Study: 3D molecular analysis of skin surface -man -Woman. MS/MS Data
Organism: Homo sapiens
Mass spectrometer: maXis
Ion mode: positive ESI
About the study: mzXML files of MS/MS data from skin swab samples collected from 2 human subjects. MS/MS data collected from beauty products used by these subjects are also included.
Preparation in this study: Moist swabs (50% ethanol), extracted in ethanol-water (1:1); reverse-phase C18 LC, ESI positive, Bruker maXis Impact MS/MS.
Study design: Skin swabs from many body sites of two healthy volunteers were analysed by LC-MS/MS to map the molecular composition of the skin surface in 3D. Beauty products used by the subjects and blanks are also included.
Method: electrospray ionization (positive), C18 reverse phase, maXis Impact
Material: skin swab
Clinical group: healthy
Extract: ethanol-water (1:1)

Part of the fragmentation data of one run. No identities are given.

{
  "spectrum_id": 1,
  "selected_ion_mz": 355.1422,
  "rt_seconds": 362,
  "msms": [[141.001,506],[142.944,1000],[143.047,407],[177.096,333],[197.169,494],[215.967,592],[218.131,494],[229.036,333],[260.947,469],[289.137,383],[290.744,494],[295.264,666],[296.154,407],[296.297,914],[297.289,543],[311.998,592],[313.184,407],[313.294,765],[315.184,420],[331.186,580],[332.215,518],[333.195,654],[333.297,518],[338.336,469],[338.410,309],[339.249,370],[340.405,444],[353.119,580],[353.257,321]]
}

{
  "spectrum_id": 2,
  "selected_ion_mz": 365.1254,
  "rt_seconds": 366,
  "msms": [[119.030,490],[171.023,614],[171.911,240],[175.062,458],[202.981,375],[233.117,240],[233.919,302],[277.219,208],[282.037,552],[283.202,333],[283.956,354],[286.069,385],[307.144,500],[315.710,292],[323.222,417],[325.728,323],[340.059,437],[347.219,406],[359.708,250],[363.178,1000],[363.231,385]]
}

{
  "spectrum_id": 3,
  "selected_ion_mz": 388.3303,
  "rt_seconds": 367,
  "msms": [[132.100,719],[208.901,579],[214.968,649],[241.034,772],[268.038,491],[283.265,561],[295.195,491],[298.948,210],[303.143,421],[327.020,631],[341.231,193],[349.028,1000],[354.039,561],[356.308,491],[367.243,596],[370.734,667],[385.277,456],[386.063,579],[386.129,894],[386.243,702]]
}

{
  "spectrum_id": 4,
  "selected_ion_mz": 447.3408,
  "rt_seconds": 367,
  "msms": [[172.870,376],[173.085,161],[220.884,452],[275.938,495],[309.174,333],[311.678,269],[315.187,484],[322.314,409],[327.191,430],[333.165,301],[350.308,312],[355.137,140],[357.154,387],[359.931,484],[365.134,495],[376.206,441],[389.877,344],[390.423,462],[400.089,484],[409.092,290],[429.259,355],[445.217,183],[445.259,473],[445.308,1000],[445.389,323]]
}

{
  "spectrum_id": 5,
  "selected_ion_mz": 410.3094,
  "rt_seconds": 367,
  "msms": [[114.110,373],[126.121,222],[133.083,309],[189.170,397],[227.163,302],[260.054,365],[293.959,246],[310.312,293],[315.183,317],[318.076,325],[321.175,278],[340.077,214],[341.234,302],[348.002,198],[350.323,349],[363.257,167],[371.156,1000],[408.259,198]]
}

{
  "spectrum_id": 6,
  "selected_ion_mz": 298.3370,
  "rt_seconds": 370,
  "msms": [[119.093,814],[155.032,186],[158.192,678],[169.193,525],[173.156,830],[183.142,746],[257.062,712],[257.246,678],[258.253,729],[261.993,746],[265.020,610],[267.902,457],[276.156,1000],[278.915,559],[280.283,559],[282.292,678],[283.266,830],[296.784,356]]
}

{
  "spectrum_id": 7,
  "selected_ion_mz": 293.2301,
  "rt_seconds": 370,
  "msms": [[131.983,68],[160.134,1000],[160.209,27],[161.132,82],[199.003,136],[203.061,136],[226.951,120],[235.124,95],[262.038,71],[273.218,76],[274.179,49],[275.198,90],[277.219,84],[291.137,114],[291.196,84]]
}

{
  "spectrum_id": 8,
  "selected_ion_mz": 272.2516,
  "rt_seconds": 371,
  "msms": [[111.117,517],[128.951,517],[158.959,672],[188.940,552],[192.093,655],[218.166,690],[226.160,741],[232.919,396],[247.222,672],[254.244,621],[255.227,1000],[255.256,724],[257.241,431],[262.709,655],[266.171,931],[270.307,741]]
}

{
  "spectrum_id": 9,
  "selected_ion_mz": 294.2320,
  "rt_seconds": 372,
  "msms": [[141.128,211],[159.112,206],[160.134,1000],[161.142,241],[179.149,231],[206.758,261],[215.184,186],[231.034,186],[233.156,171],[262.086,161],[270.301,136],[274.772,136],[275.224,156],[277.216,166],[278.227,327],[292.245,121]]
}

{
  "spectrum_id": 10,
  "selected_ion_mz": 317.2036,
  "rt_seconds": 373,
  "msms": [[135.004,234],[175.117,229],[192.982,177],[205.033,182],[212.962,134],[240.889,134],[242.297,169],[246.131,195],[257.187,134],[297.209,156],[315.095,216],[315.225,1000]]
}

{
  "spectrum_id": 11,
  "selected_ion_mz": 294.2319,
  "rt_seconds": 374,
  "msms": [[97.104,133],[99.081,116],[109.077,159],[130.829,133],[135.053,104],[135.854,145],[141.112,142],[153.024,125],[153.091,125],[156.926,32],[160.135,1000],[161.136,128],[161.160,75],[183.886,133],[219.219,128]]
}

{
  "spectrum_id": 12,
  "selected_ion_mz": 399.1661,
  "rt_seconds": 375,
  "msms": [[114.923,226],[122.988,164],[142.945,246],[163.078,185],[167.105,251],[226.947,210],[248.115,205],[257.139,154],[275.195,154],[283.263,1000],[284.818,154],[297.288,154],[298.239,159],[315.007,297],[317.796,200],[338.754,200],[345.150,164],[362.026,179],[390.471,174],[397.292,164],[397.343,215]]
}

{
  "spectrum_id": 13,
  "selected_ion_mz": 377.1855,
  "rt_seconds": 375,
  "msms": [[110.977,146],[133.076,104],[135.009,90],[151.132,148],[156.087,98],[167.067,95],[212.930,98],[227.037,115],[230.155,14],[258.158,129],[265.240,115],[283.125,104],[295.688,112],[297.239,1000],[297.326,17],[298.249,162],[299.192,53],[300.937,101],[317.169,118],[317.218,73],[324.021,87],[329.959,162],[337.250,146],[375.200,95],[375.242,70]]
}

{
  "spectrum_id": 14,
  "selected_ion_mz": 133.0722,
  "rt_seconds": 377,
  "msms": [[76.034,509],[78.897,702],[82.901,351],[89.041,912],[90.980,210],[98.097,649],[113.967,649],[117.051,684],[118.055,1000],[118.070,877],[131.059,860]]
}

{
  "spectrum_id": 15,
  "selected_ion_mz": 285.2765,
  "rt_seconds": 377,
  "msms": [[151.112,746],[187.171,746],[196.047,780],[215.050,848],[224.925,542],[225.095,729],[229.220,796],[233.026,1000],[237.219,559],[243.128,898],[243.193,915],[283.185,525],[283.269,610]]
}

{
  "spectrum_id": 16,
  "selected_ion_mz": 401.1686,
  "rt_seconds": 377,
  "msms": [[110.098,197],[151.857,143],[157.001,188],[163.075,148],[179.074,111],[210.839,156],[275.116,172],[277.968,184],[281.847,139],[283.266,1000],[283.859,66],[284.266,291],[286.251,102],[296.287,156],[299.158,217],[319.135,184],[319.224,168],[321.961,123],[327.159,217],[340.827,164],[345.956,176],[353.833,271],[397.359,115],[399.177,529],[399.269,320],[399.354,139]]
}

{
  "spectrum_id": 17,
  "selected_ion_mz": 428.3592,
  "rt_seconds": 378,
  "msms": [[109.102,315],[117.899,219],[120.105,260],[141.091,363],[145.049,274],[147.992,343],[152.835,315],[156.871,219],[201.134,349],[218.816,253],[226.157,267],[234.084,260],[257.053,219],[281.249,226],[291.205,295],[305.115,253],[309.277,1000],[310.278,253],[310.315,404],[311.281,247],[348.865,363],[350.357,281],[358.901,404],[363.170,281],[365.134,212],[366.139,295],[367.080,274],[382.276,274],[383.261,212],[385.196,308],[385.223,247],[399.262,336],[410.938,308],[411.236,219],[426.082,212],[426.308,219]]
}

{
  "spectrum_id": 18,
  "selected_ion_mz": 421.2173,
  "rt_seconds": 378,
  "msms": [[141.093,541],[149.030,590],[212.936,574],[221.056,1000],[233.828,722],[233.956,738],[237.154,804],[254.929,574],[257.742,476],[263.038,722],[266.009,295],[271.025,492],[387.214,525],[401.201,918],[419.115,869]]
}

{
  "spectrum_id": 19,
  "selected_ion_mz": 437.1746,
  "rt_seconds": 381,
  "msms": [[120.094,810],[165.087,621],[178.124,810],[213.820,724],[223.135,638],[224.141,724],[225.152,1000],[235.065,534],[241.152,673],[243.163,879],[251.913,569],[263.241,534],[273.158,1000],[277.945,483],[280.186,517],[284.785,776],[285.225,465],[313.204,552],[339.916,362],[341.264,190],[346.204,655],[350.293,241],[357.242,810],[386.079,224],[386.360,224],[386.681,241],[386.920,379],[405.321,810],[411.164,793],[421.222,724],[434.985,534],[435.242,259]]
}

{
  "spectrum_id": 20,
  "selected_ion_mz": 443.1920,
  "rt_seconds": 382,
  "msms": [[142.937,1000],[192.195,167],[206.058,333],[223.103,45],[228.133,333],[245.224,280],[267.797,425],[270.265,295],[275.201,303],[293.052,379],[317.240,326],[318.187,159],[320.876,273],[339.245,545],[361.254,311],[363.255,250],[366.996,91],[370.654,235],[383.027,303],[393.193,167],[420.090,356],[424.260,288],[425.709,280],[427.316,311],[437.467,227],[441.309,333],[441.350,303]]
}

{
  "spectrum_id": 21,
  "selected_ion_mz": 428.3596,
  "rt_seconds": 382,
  "msms": [[93.072,223],[99.048,239],[109.102,186],[161.180,229],[171.025,229],[248.074,346],[261.069,165],[292.916,122],[299.048,208],[301.956,176],[302.209,170],[309.276,1000],[310.282,319],[325.897,165],[361.795,197],[367.434,213],[369.899,208],[371.282,271],[371.938,181],[386.263,229],[389.335,277],[418.130,202],[425.364,186],[426.255,160],[426.360,234],[426.444,144]]
}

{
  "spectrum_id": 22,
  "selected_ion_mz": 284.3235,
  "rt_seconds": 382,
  "msms": [[88.088,1000],[107.089,823],[127.154,882],[135.118,980],[194.004,490],[198.086,726],[247.260,804],[267.192,314]]
}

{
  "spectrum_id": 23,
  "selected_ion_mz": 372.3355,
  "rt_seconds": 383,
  "msms": [[158.150,450],[177.103,587],[189.808,525],[211.076,225],[233.740,375],[262.941,413],[271.812,562],[283.266,488],[283.303,387],[284.268,575],[292.153,550],[305.936,400],[310.313,1000],[312.114,587],[313.243,562],[331.240,425],[335.294,400],[354.159,213],[370.309,525],[370.431,250]]
}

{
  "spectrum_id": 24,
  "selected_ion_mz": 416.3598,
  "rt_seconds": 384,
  "msms": [[157.900,1000],[263.939,865],[272.202,616],[297.280,750],[297.673,1000],[298.284,827],[312.061,327],[319.281,942],[328.720,693],[335.283,827],[337.309,596],[353.294,442],[373.244,673],[373.737,654],[394.161,981],[414.260,769],[414.354,750]]
}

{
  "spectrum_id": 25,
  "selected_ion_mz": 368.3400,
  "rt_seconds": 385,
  "msms": [[119.091,289],[127.035,656],[164.180,111],[172.123,544],[229.003,56],[235.206,300],[256.268,511],[281.263,244],[284.278,344],[322.861,389],[323.215,411],[325.165,478],[325.190,178],[325.240,456],[327.200,467],[328.212,1000],[329.189,467],[330.353,178],[345.229,633],[350.263,544],[350.319,433],[366.147,344]]
}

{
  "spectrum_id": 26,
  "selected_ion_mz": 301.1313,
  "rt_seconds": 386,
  "msms": [[237.136,827],[241.944,517],[245.080,483],[257.245,983],[258.263,1000],[259.003,603],[285.269,707],[298.363,638],[299.216,172]]
}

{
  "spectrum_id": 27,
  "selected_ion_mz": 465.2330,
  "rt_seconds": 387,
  "msms": [[87.069,174],[155.064,116],[166.098,153],[187.174,159],[225.146,95],[265.746,113],[272.218,107],[273.955,131],[283.055,107],[285.185,131],[300.095,128],[302.042,98],[313.934,138],[334.147,107],[338.684,128],[339.157,113],[351.177,110],[367.312,92],[378.135,113],[381.129,119],[385.294,1000],[386.294,128],[387.294,128],[388.338,80],[390.239,104],[396.971,98],[408.159,116],[417.214,101],[417.251,110],[425.179,86],[425.249,150],[437.366,98],[463.221,89],[463.290,83],[463.324,89],[465.239,95]]
}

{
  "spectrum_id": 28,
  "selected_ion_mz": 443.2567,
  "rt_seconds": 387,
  "msms": [[121.001,98],[124.893,157],[131.928,85],[169.195,132],[177.117,136],[195.119,174],[196.127,119],[210.001,226],[210.954,136],[213.226,183],[257.263,183],[273.185,149],[301.275,204],[313.980,153],[350.051,294],[355.130,196],[361.833,153],[362.310,230],[363.310,1000],[363.906,68],[363.998,85],[364.309,336],[366.988,55],[377.199,149],[381.152,98],[395.224,102],[401.127,221],[401.205,149],[407.280,204],[413.095,157],[424.174,162],[425.183,140],[435.201,170],[441.246,200],[441.288,196]]
}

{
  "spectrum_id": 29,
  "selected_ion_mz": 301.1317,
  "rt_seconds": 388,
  "msms": [[115.041,745],[127.868,957],[191.176,660],[221.112,1000],[225.018,787],[243.100,681],[258.238,787],[282.305,617],[299.247,319]]
}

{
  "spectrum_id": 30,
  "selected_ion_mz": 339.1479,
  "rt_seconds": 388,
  "msms": [[123.118,374],[137.133,450],[223.102,187],[225.203,220],[251.960,418],[258.865,494],[289.096,318],[290.977,99],[295.688,461],[301.141,1000],[301.216,593],[304.184,362],[314.202,418],[337.100,330]]
}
